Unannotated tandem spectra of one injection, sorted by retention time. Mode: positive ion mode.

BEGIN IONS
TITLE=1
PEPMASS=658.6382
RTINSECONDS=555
360.355 14
640.627 100
658.646 30
END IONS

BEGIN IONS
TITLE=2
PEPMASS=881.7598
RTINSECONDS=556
184.073 7
599.504 6
601.514 1
603.535 2
676.625 1
698.609 2
740.658 1
822.589 2
838.632 1
846.737 1
863.732 1
863.766 1
864.680 1
868.676 1
872.706 38
873.711 40
874.713 5
881.755 100
END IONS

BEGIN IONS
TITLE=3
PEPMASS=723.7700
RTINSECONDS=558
88.114 5
337.277 3
339.288 15
340.292 13
423.382 15
424.382 21
425.399 3
426.397 4
688.628 100
706.629 7
706.658 3
723.764 11
END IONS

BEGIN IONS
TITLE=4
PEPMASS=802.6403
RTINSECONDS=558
151.111 2
184.074 6
339.287 1
366.368 3
505.389 4
529.383 6
549.477 1
575.499 23
577.521 1
603.547 1
661.610 26
687.624 45
767.606 1
785.585 2
785.626 10
802.642 100
END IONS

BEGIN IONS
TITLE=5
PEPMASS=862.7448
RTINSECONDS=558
547.469 4
549.485 6
551.495 4
561.450 1
563.463 13
565.479 13
575.500 21
577.516 15
589.480 55
591.496 10
597.480 1
603.530 3
605.542 1
617.515 4
719.685 1
721.680 3
827.711 4
845.715 23
862.739 100
END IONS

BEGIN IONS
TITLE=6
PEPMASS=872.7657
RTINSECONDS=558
86.098 4
125.000 11
184.072 100
184.856 3
184.961 5
185.167 3
504.343 3
590.452 3
608.461 8
687.622 3
689.644 3
869.920 24
END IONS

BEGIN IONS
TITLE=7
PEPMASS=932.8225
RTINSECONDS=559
184.073 7
605.546 2
631.491 3
633.505 3
845.676 4
873.707 14
874.712 100
894.691 3
897.776 8
END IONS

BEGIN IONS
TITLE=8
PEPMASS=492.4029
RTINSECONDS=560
60.084 5
84.087 2
102.129 100
149.023 2
166.067 3
251.043 17
307.113 13
363.167 12
363.183 17
369.008 3
383.066 4
391.186 4
419.236 12
475.289 2
475.305 18
475.328 2
492.404 49
END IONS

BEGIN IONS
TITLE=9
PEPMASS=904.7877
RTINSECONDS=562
184.073 4
339.285 2
573.482 3
575.497 5
577.515 11
585.483 4
587.499 26
589.515 12
591.531 5
599.498 8
601.515 8
603.532 17
605.487 11
607.504 2
613.516 5
615.528 4
631.489 12
817.640 3
845.669 3
846.680 37
851.741 7
869.757 100
887.679 8
887.743 9
END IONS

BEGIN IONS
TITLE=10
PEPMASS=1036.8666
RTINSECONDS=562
264.268 4
265.252 3
391.283 2
409.293 3
427.303 14
574.554 10
592.563 30
610.574 10
1018.858 100
1036.866 50
END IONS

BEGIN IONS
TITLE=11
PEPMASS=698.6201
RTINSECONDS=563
383.308 2
383.331 2
396.072 2
397.329 60
411.366 2
425.363 34
425.402 2
579.534 59
593.533 2
593.570 1
600.509 2
607.563 1
663.628 2
698.626 100
END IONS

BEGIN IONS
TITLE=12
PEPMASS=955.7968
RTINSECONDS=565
59.063 2
184.074 1
504.348 1
604.538 1
656.490 1
872.704 21
895.661 1
895.701 1
897.707 1
920.737 2
938.763 1
955.799 100
END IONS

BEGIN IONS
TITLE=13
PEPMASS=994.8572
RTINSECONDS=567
264.269 6
427.304 2
530.531 2
548.539 6
550.554 13
558.563 3
568.564 32
576.570 8
578.584 3
594.581 4
596.597 7
712.595 2
976.851 63
994.856 100
END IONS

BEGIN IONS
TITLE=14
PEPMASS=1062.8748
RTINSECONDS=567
264.267 2
427.305 4
600.571 7
602.582 3
618.580 13
620.596 8
626.589 3
628.602 2
636.593 3
638.608 4
644.596 2
646.613 2
1044.876 100
1062.882 65
END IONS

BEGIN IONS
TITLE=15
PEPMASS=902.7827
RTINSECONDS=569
184.073 14
186.078 2
557.456 4
575.496 5
577.504 3
587.501 4
589.514 15
597.485 7
601.518 11
602.515 6
603.510 37
604.535 6
605.514 15
615.502 12
617.513 11
618.517 3
629.511 8
631.523 3
717.661 7
717.686 3
820.658 4
844.676 100
867.770 6
884.768 6
885.749 23
894.713 5
895.693 9
896.693 4
END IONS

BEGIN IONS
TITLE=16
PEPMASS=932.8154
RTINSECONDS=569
59.064 2
184.072 4
601.516 9
603.533 4
615.528 5
617.544 2
631.486 1
633.506 9
635.523 3
844.673 1
845.675 11
873.706 7
874.714 42
879.766 1
897.788 10
915.710 2
915.772 2
932.803 100
END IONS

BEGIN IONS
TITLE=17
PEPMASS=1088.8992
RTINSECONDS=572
264.269 3
626.584 11
628.599 4
644.592 8
646.612 2
1070.890 100
1088.895 53
END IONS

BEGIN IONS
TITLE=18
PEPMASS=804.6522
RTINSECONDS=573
151.110 2
184.074 2
413.266 5
414.271 2
505.392 7
506.425 2
507.436 4
519.435 2
531.404 8
533.449 4
549.482 2
577.519 24
601.512 2
602.523 2
603.521 3
689.638 100
787.615 2
787.650 7
END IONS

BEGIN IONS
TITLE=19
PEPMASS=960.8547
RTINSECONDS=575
88.114 3
184.073 11
872.706 13
873.710 100
960.849 48
END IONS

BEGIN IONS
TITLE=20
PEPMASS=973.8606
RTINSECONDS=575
184.074 9
872.707 70
886.722 100
END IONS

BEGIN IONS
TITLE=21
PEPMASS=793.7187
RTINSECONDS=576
491.409 8
492.410 32
493.414 76
494.422 93
495.432 100
496.435 72
497.447 9
518.423 12
519.436 26
520.441 51
521.447 69
522.448 70
523.464 5
547.464 23
548.471 27
549.480 15
550.483 11
573.485 6
574.488 28
575.492 72
576.498 77
577.510 18
578.513 23
602.519 15
603.523 48
604.524 70
758.664 5
776.676 38
END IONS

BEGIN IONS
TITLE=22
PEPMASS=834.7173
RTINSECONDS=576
88.113 4
184.073 2
523.475 2
549.487 3
561.444 2
575.501 20
577.518 35
603.534 30
605.544 4
693.657 1
747.621 1
775.585 1
817.688 4
832.050 2
834.706 100
END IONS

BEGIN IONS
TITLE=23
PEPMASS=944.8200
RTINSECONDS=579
184.072 7
597.487 4
598.487 6
599.493 8
601.516 14
603.531 3
617.515 3
625.506 3
645.539 16
647.497 4
647.556 11
649.516 4
857.719 3
886.719 100
895.738 7
909.788 5
927.730 7
927.795 5
END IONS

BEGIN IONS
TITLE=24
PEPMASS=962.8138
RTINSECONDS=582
88.113 63
184.072 7
573.477 4
601.507 12
601.533 5
602.531 3
663.509 4
872.705 4
874.710 25
875.714 100
880.657 6
927.797 7
945.728 4
945.770 4
959.761 4
END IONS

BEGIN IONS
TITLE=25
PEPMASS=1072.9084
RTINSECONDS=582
262.253 1
264.268 3
427.304 1
606.616 1
616.600 1
624.622 2
628.600 10
630.614 3
646.609 3
1054.894 13
1069.466 1
1072.901 100
END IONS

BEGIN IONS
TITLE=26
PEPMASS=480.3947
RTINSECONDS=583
88.114 100
89.115 49
90.118 10
339.286 31
339.297 4
372.963 2
480.396 92
END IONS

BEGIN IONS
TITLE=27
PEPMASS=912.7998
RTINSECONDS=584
88.114 27
184.073 1
599.495 1
601.516 11
613.484 1
877.727 1
895.725 12
909.862 1
909.905 1
912.791 100
END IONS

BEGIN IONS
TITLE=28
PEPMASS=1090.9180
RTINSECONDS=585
264.268 3
628.599 14
630.615 3
646.610 12
648.626 3
1072.906 100
1090.910 61
END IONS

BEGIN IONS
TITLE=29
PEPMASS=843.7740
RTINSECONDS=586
261.221 7
337.274 6
338.277 5
543.439 11
544.444 20
545.456 45
546.458 77
547.471 41
548.474 72
549.485 12
550.490 22
569.455 26
570.459 59
571.471 23
572.473 50
573.487 19
574.490 40
575.503 30
576.505 63
597.486 24
598.489 59
599.501 8
600.503 24
601.516 14
602.521 34
808.686 18
826.697 100
841.027 6
END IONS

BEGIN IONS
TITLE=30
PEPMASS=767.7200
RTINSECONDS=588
466.396 4
467.406 30
468.412 49
493.425 58
494.428 100
495.441 25
496.442 44
521.456 22
522.458 50
523.473 4
524.475 10
549.486 22
550.490 58
551.501 5
552.506 11
577.520 22
578.522 78
606.555 4
END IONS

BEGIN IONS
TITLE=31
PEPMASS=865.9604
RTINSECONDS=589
88.114 100
89.117 26
90.120 4
548.473 4
551.496 16
552.508 34
565.492 9
566.477 8
575.501 8
576.512 19
576.545 4
577.494 11
577.519 25
577.543 6
578.521 61
580.530 10
591.494 13
591.511 4
592.504 47
603.526 9
604.541 8
605.538 24
606.544 25
606.589 6
807.585 4
848.697 6
848.729 26
862.893 6
END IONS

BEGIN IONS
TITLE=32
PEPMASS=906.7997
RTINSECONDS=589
201.163 3
281.227 6
299.236 7
311.258 8
337.272 8
561.480 7
573.486 100
577.519 26
585.483 5
587.504 19
591.538 8
597.487 6
599.495 14
601.506 7
605.513 6
607.473 4
607.527 24
609.484 46
611.492 7
619.529 8
621.475 4
633.544 35
635.500 49
819.660 4
824.684 6
889.718 76
END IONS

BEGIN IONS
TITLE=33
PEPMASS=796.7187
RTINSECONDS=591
184.074 1
264.271 1
314.270 1
494.429 2
495.428 2
496.443 6
497.446 8
498.448 6
499.451 4
520.442 3
521.446 8
522.454 14
523.457 12
524.470 4
525.474 4
548.473 2
549.481 5
550.482 7
551.485 7
577.508 6
578.507 10
579.517 9
581.529 1
605.534 1
607.537 2
616.610 1
779.697 1
796.717 100
END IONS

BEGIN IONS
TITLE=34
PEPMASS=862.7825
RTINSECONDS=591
88.114 31
313.273 1
545.458 1
547.474 1
549.487 1
551.503 1
573.486 1
575.502 9
577.516 14
589.483 2
603.532 13
605.552 2
761.594 2
845.712 4
860.011 1
862.777 100
END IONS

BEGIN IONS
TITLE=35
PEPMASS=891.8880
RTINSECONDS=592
88.114 92
89.118 29
264.269 5
339.288 5
575.489 11
576.503 20
577.516 46
578.519 100
587.506 5
589.478 4
590.480 6
591.498 18
592.497 28
594.518 7
597.484 10
601.523 5
602.525 11
603.517 6
603.542 6
604.534 36
606.563 5
617.503 16
618.514 47
856.730 6
874.753 54
888.818 8
888.932 12
891.886 8
END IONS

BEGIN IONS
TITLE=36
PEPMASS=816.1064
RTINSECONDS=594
184.072 100
185.078 6
521.442 4
551.510 4
631.566 4
728.576 3
813.080 3
END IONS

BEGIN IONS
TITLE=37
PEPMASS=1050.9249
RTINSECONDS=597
264.269 8
427.300 2
604.600 3
606.614 13
614.623 4
622.617 2
624.626 28
632.629 19
634.646 3
650.642 8
652.656 6
768.661 2
1032.910 73
1050.918 100
END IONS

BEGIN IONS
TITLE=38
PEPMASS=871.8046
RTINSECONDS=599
243.210 3
261.221 11
262.224 5
263.236 7
264.240 3
311.257 3
313.273 4
317.246 4
318.250 3
337.273 5
338.276 3
571.469 22
572.472 35
573.482 64
574.486 84
575.498 48
576.502 63
578.517 3
597.483 43
598.487 64
599.499 45
600.501 67
601.517 9
602.518 19
836.715 22
853.724 3
854.724 100
868.972 8
END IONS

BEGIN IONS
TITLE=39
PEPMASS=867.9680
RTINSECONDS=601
88.113 100
89.116 21
90.118 4
116.144 4
551.482 3
578.518 23
579.535 11
585.488 5
593.521 5
594.528 4
599.497 4
599.518 4
832.749 8
850.728 6
END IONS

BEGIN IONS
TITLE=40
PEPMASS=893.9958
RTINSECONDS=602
88.113 100
89.118 22
102.130 6
116.144 36
117.148 6
314.277 5
323.093 5
549.482 15
575.500 19
576.500 17
576.525 5
577.518 17
578.520 38
592.506 11
593.428 7
593.501 5
594.517 15
604.541 12
605.546 24
606.547 19
619.517 13
620.534 30
620.556 8
858.761 6
876.727 7
876.764 40
890.787 7
890.872 21
END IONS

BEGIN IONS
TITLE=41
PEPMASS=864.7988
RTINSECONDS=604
88.113 25
495.441 1
549.485 2
551.502 1
565.487 1
575.500 1
576.502 1
577.515 3
579.538 1
600.491 1
605.547 3
804.705 1
847.723 3
864.793 100
END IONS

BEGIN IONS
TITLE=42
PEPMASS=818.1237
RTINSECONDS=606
124.995 7
184.071 100
185.077 21
186.077 12
339.279 8
339.291 8
392.290 6
521.464 10
545.452 4
547.460 48
573.496 4
633.578 34
703.636 4
730.551 8
730.590 16
731.582 20
760.582 29
END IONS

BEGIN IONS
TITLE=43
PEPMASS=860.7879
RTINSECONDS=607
184.074 4
251.236 2
263.238 4
560.470 4
561.485 88
562.485 8
563.501 100
564.501 6
565.510 4
573.483 18
574.490 3
575.500 79
576.507 7
577.509 11
586.488 6
587.501 63
589.513 49
601.516 66
602.519 7
603.524 11
604.532 4
605.545 4
825.719 5
843.736 33
858.036 3
END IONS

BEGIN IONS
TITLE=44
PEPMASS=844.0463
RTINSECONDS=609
125.003 3
184.073 100
185.073 6
659.587 8
659.603 2
END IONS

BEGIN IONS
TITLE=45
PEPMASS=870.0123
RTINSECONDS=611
88.113 17
184.072 100
185.078 8
572.467 14
572.491 14
574.483 14
574.503 84
576.505 7
577.495 7
587.532 14
599.497 50
599.515 12
685.612 15
771.655 16
851.735 57
852.716 59
END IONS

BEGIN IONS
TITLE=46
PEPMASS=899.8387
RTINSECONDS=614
245.226 3
261.221 6
262.224 3
263.237 7
264.240 3
265.253 4
319.263 2
337.274 4
338.277 2
339.289 6
340.293 4
526.468 2
575.501 4
576.505 8
597.486 7
598.489 14
599.499 59
600.503 80
601.514 68
602.518 87
603.533 27
604.533 38
625.517 4
626.520 9
864.749 17
881.755 2
882.756 100
896.912 7
END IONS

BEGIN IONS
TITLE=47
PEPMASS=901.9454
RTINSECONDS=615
184.073 4
263.236 3
265.251 3
339.288 3
599.498 6
600.504 17
601.514 72
602.518 100
603.528 55
604.532 70
605.540 8
606.542 7
628.529 2
866.761 6
884.769 49
898.913 3
END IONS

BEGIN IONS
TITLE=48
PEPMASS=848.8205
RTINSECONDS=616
237.221 3
239.236 4
263.237 5
265.252 5
313.273 5
547.469 4
549.483 75
551.499 56
573.669 3
575.498 100
577.071 5
577.513 75
603.530 37
813.729 2
831.739 14
846.056 5
END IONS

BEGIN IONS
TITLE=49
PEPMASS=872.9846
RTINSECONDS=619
184.073 87
313.272 4
551.506 23
573.483 33
575.500 100
577.518 14
599.501 75
601.518 22
605.546 6
855.733 37
END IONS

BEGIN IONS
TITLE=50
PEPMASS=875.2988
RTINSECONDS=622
263.237 4
265.253 3
313.274 2
339.289 2
573.487 4
575.502 99
576.506 39
577.516 88
578.521 35
601.517 100
602.522 43
603.533 12
604.537 6
839.748 2
857.758 11
858.761 11
END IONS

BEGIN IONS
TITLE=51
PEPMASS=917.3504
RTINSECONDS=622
59.064 7
60.085 3
575.500 23
575.558 1
576.507 7
576.525 3
577.516 15
578.519 5
578.539 3
601.518 23
602.516 13
602.556 1
603.534 5
604.539 3
611.859 4
612.886 52
613.894 27
614.886 4
618.555 2
816.656 4
830.666 1
839.750 1
857.725 2
857.754 8
899.747 2
900.784 2
914.927 1
917.342 100
END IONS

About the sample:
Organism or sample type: Mus musculus
Genotype: db/db
Health: diabetic
Enos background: +/+
Material: sciatic nerve
Project: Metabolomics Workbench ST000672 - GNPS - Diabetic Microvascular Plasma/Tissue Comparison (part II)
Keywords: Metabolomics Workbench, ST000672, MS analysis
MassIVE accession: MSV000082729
